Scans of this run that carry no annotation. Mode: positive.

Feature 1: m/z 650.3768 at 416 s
103.0206 7
117.0727 3
121.0314 2
133.0857 5
145.0677 17
147.0470 100
161.0990 2
184.0729 4
189.0938 10
191.0732 24
221.0840 12
235.0995 4
239.0949 3

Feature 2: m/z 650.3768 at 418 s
146.9043 8
190.9857 8
235.0797 6
264.9131 3
279.1649 6
309.0970 4
323.0869 5
367.1720 2
411.2473 8
413.1885 2
451.7242 2
453.1850 100
590.3152 2
593.2239 2
614.5576 5
615.2742 20
632.3784 5
633.4141 14
650.3799 18

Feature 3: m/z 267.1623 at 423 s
81.0341 3
82.9465 6
96.9566 12
109.0679 12
123.1101 15
125.0358 6
136.9449 8
139.0911 4
151.1228 7
165.0427 5
167.0921 4
169.0023 23
171.1958 4
176.0108 10
177.1192 8
179.0864 8
193.1209 9
203.1707 5
207.1078 9
208.9943 12
211.1564 25
221.1182 4
223.1031 3
225.1187 8
231.1342 12
248.1679 4
249.1175 100
250.0937 5

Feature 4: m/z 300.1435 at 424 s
90.0337 5
128.0444 9
137.1621 4
149.0294 3
168.1648 4
170.0860 19
173.1825 10
188.0399 3
190.0914 8
196.0036 3
198.9214 8
224.9879 4
226.2223 8
228.2227 14
240.0916 22
241.0659 11
242.2838 4
244.2546 3
256.0942 3
258.1393 7
265.2243 8
268.2260 5
272.2462 17
281.3383 3
282.2316 100
283.1171 60
284.0403 28
291.2227 12

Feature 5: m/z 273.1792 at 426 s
133.1237 4
135.0473 5
147.0767 14
149.1350 7
159.1029 4
161.0133 7
163.1385 8
165.1263 5
167.1807 11
173.1623 4
175.1621 6
177.2030 11
183.1745 4
199.1202 7
201.2080 9
203.1692 5
212.2538 9
213.1481 18
215.0431 7
217.0661 6
227.2116 5
229.1704 5
231.0910 18
241.1563 9
244.2120 5
245.2562 18
255.1351 100
256.1963 16

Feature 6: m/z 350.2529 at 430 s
115.0935 14
117.0728 3
133.1041 8
135.0834 4
143.0884 15
171.1197 100
192.0994 3
210.1097 11
218.1568 8
350.2544 8

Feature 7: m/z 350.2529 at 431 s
115.0164 3
143.0134 7
144.1059 5
171.0499 100
192.1703 2
210.0858 7
218.0908 86
332.3002 9
333.2564 11

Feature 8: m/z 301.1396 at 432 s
123.0907 2
132.9504 3
137.0370 3
151.0584 2
165.1964 4
167.0938 3
177.0960 2
179.0076 3
196.9352 4
203.0919 3
213.2282 4
225.2090 3
227.1139 3
230.1172 4
231.1731 3
240.1530 100
240.9203 8
241.9192 3
243.0672 3
245.1262 13
255.1899 5
265.0705 5
273.1808 4
283.1842 15

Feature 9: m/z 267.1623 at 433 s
111.1257 5
123.0705 22
127.0416 6
137.0815 12
151.0679 9
153.1482 8
154.9786 10
163.1422 5
165.1113 8
169.1065 21
171.2021 5
176.1589 8
177.0582 5
179.1393 11
185.1914 6
193.2473 5
203.2448 7
207.2061 13
208.1282 11
209.2554 23
211.0621 13
217.2641 5
221.2293 13
224.9005 15
231.2923 20
235.2872 13
249.1504 100
250.1609 11

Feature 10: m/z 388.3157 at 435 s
131.9459 3
163.1010 6
183.0795 6
187.1370 3
227.0008 3
243.1866 3
303.1151 4
307.2203 3
308.3112 3
328.3241 8
329.2139 10
330.3375 3
332.2132 12
333.3893 5
341.2387 5
344.1925 4
345.3492 3
346.6537 10
347.2916 5
352.1648 9
353.1836 10
356.2816 5
357.3015 4
360.3746 5
361.1094 2
370.2147 48
371.3158 100
379.2330 3

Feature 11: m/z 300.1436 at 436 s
71.0926 5
101.0126 4
111.0812 5
121.1232 6
136.9364 11
144.1732 6
154.1187 7
157.0590 7
165.0111 4
170.0578 3
176.0936 6
181.9207 4
200.0372 13
201.0042 5
214.9373 7
225.1548 36
237.2019 6
240.2712 43
242.1024 11
243.1361 43
254.2085 8
262.9401 21
264.3043 7
265.2791 7
268.2526 21
272.2480 13
282.1817 100
283.1588 26

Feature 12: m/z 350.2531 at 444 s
115.0402 3
142.9871 7
144.0164 6
171.0863 100
189.1267 2
218.0667 95
226.1529 6
332.2639 11
333.2467 10

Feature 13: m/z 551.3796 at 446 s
146.9816 91
346.3327 55
368.3149 6
492.3075 100
551.3807 22

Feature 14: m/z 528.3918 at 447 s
119.9455 10
151.8983 11
165.0574 14
184.0729 100
195.8699 11
196.1532 12
281.1935 16
302.9014 11
438.4135 13

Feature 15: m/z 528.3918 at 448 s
183.9798 46
510.4527 7
511.2976 100

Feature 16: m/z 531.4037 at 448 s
104.1067 3
184.0731 100
185.0768 38
186.0775 28
513.3941 3
531.3992 3

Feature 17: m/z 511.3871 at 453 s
149.9624 2
162.0625 2
163.0321 12
164.0476 3
191.0251 13
192.0293 36
193.0403 17
209.1909 5
210.0596 78
211.0773 18
390.4782 2
451.2749 7
452.2599 100
453.1973 4
464.5405 29
465.5697 11
491.5344 28
492.5391 51
493.5188 18

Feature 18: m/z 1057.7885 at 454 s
511.3254 10
529.2723 100
530.3232 3
543.2852 6
551.1912 3
712.3451 10
998.4164 2

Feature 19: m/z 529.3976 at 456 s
124.8916 2
183.9858 90
184.9937 25
389.2140 8
511.4669 4
512.3016 100

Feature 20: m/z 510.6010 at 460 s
162.9454 2
210.0608 4
451.5078 7
452.2522 100
465.9831 3
467.1967 3
491.5085 2
492.5149 3
493.4783 2

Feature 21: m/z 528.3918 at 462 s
183.9466 32
510.3060 34
511.2891 100

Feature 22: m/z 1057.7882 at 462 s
104.1068 56
105.1101 3
124.9998 3
184.0732 100
185.0769 5
258.1102 3
346.3332 3
511.3890 17
512.3922 5
529.3994 99
530.4023 31
531.4058 4

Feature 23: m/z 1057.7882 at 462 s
511.3130 24
512.3199 3
528.7429 7
529.3779 100
530.2363 12
543.3298 8
632.3854 31
633.3652 5

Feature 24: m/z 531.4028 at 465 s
184.0103 20
185.0169 8
185.9963 5
511.3463 3
512.3655 20
513.3345 100

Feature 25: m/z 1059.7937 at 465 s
104.1067 59
105.1100 9
124.9997 3
184.0731 100
185.0767 17
186.0775 6
258.1097 2
511.3879 8
512.3916 10
513.3943 6
529.3990 37
530.4021 56
531.4052 36

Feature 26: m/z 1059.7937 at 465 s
511.3400 15
512.3554 18
513.3400 8
529.3580 78
530.3325 100
531.3161 49
543.3647 6
544.3563 7
545.4233 4
632.4498 18
633.4471 31
634.4296 16

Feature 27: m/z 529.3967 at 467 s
184.0202 22
185.0528 5
511.4178 22
512.3727 100

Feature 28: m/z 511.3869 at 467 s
124.9998 2
163.0155 3
181.0261 1
184.0733 1
192.0955 1
193.1003 1
272.2963 1
452.3152 12
453.3186 1
511.3883 100

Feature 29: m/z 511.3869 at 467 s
192.0403 2
210.1013 5
211.0920 2
451.4308 6
452.3006 100
453.2822 2
492.5864 3
493.5489 2

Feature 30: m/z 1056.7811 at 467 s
104.1067 55
124.9995 3
184.0730 100
258.1093 3
510.3813 9
511.3878 8
528.3920 47
529.3984 48

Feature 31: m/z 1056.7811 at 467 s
510.3634 16
511.3694 16
528.3081 100
529.3188 98
542.3898 7
543.3696 5
631.4239 31
632.4627 25
997.7905 2

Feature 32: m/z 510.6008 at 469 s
163.0629 5
191.0671 6
192.0671 14
193.0882 5
209.1389 3
210.1005 34
211.0590 3
451.3021 8
452.2993 100
490.5892 3
491.5703 16
492.5555 19
493.5594 3

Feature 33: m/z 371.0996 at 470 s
149.0447 6
266.9986 61
268.9775 4
281.0508 12
285.0093 100
299.0610 7
339.0383 4
355.0693 67

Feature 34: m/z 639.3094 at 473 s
337.0238 2
338.0268 3
339.0283 2
393.0864 5
394.0894 8
395.0912 7
471.1236 2
526.1843 12
527.1855 29
582.2454 21
583.2480 100
639.3112 18

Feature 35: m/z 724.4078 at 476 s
300.2277 8
336.3181 3
358.8387 2
424.1036 2
470.9647 9
481.4880 6
504.2598 3
528.2213 8
530.5037 2
556.3858 12
634.5432 11
637.3551 48
638.3850 100
659.2233 21
660.4464 7
664.7429 7
666.6350 6
668.5433 3
691.3823 8
705.5518 13
707.4912 14

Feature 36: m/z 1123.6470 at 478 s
346.3849 14
468.7009 5
469.4049 14
487.2856 100
659.2744 2
1104.8756 3

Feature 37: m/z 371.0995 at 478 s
149.0446 9
266.9986 63
268.9783 4
281.0509 16
285.0092 100
299.0608 10
339.0367 4
355.0692 43

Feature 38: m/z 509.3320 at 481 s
448.2605 100
465.3704 2
466.2589 84
490.6674 2
491.2930 17

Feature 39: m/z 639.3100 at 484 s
337.0234 3
338.0259 2
393.0853 4
394.0892 7
395.0906 7
471.1215 3
526.1828 13
527.1853 28
582.2452 20
583.2477 100
639.3111 18

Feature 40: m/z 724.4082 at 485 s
334.2263 32
370.9897 42
397.0019 38
453.0217 52
482.5264 33
506.1660 39
518.0436 71
588.4460 39
593.2582 42
621.3610 28
626.4419 38
632.4312 39
638.2878 87
639.5719 26
659.1382 65
661.1825 34
662.1273 27
663.8187 100
667.3768 25
668.4695 62
675.7783 35
677.3146 44
688.2035 27
689.4359 56
691.5936 31
705.9223 31
706.5476 25
707.3985 84

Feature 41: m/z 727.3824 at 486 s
233.9554 2
283.1109 3
313.1199 5
369.1826 34
370.1877 3
557.2061 18
613.2686 76
614.2755 8
669.3314 100
670.3368 15
727.3858 5

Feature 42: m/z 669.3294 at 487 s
181.0265 20
189.0316 3
227.0475 3
245.0944 9
283.1099 13
313.1206 31
314.1243 4
339.1729 3
353.1888 3
369.1833 100
370.1864 16
383.1989 4
501.1451 3
557.2081 49
558.2109 12
613.2701 88
614.2742 24
669.3331 42

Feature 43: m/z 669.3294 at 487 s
369.2151 16
557.2184 16
612.5995 5
613.4319 100

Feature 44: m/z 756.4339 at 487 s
181.0251 3
245.0917 2
283.1084 3
313.1201 7
369.1822 38
370.1854 7
413.0229 3
557.2062 20
558.2013 6
613.2683 81
614.2722 21
669.3312 100
670.3354 30
756.4318 3

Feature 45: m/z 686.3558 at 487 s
174.0316 5
189.0310 7
226.0626 12
230.0939 24
241.0623 13
245.0934 20
286.1567 3
356.1990 4
369.1822 9
386.2086 100
401.0867 2
401.2086 73
457.1534 7
557.2103 3
613.2687 11
669.3303 11

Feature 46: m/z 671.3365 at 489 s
181.0259 16
182.0293 4
183.0303 2
189.0310 3
227.0462 2
245.0935 5
246.0968 3
283.1089 6
284.1123 6
285.1145 3
313.1196 15
314.1231 17
315.1252 8
369.1823 39
370.1854 61
371.1880 43
502.1457 2
503.1504 2
557.2070 5
558.2097 28
559.2117 42
613.2650 3
614.2719 38
615.2745 100
671.3380 59

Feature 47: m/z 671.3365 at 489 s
369.2084 5
370.2151 7
371.2245 2
557.2673 2
558.2464 7
559.2203 4
613.5364 18
614.3573 100
615.2202 64

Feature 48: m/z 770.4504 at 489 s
669.3151 100
670.3109 5
671.5092 2

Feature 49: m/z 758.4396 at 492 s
669.2016 19
670.2457 55
671.2370 100

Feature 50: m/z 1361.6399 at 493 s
691.2502 65
692.2599 100
693.2466 65

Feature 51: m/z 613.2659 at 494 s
175.0157 3
181.0264 28
189.0314 8
227.0473 7
231.0786 2
239.0472 3
241.0629 3
245.0942 11
257.0577 4
283.1097 20
284.1130 2
295.1097 2
297.1255 6
313.1203 85
314.1239 10
327.1362 6
339.1726 3
369.1830 100
370.1861 16
501.1448 11
502.1480 2
557.2074 90
558.2103 22
613.2696 66

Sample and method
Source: Homo sapiens
MS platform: LTQ Velos ETD
Run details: method: lipidomics LC-MS/MS positive mode; material: cerebrospinal fluid; clinical group: undiagnosed disease patient or family member
Title: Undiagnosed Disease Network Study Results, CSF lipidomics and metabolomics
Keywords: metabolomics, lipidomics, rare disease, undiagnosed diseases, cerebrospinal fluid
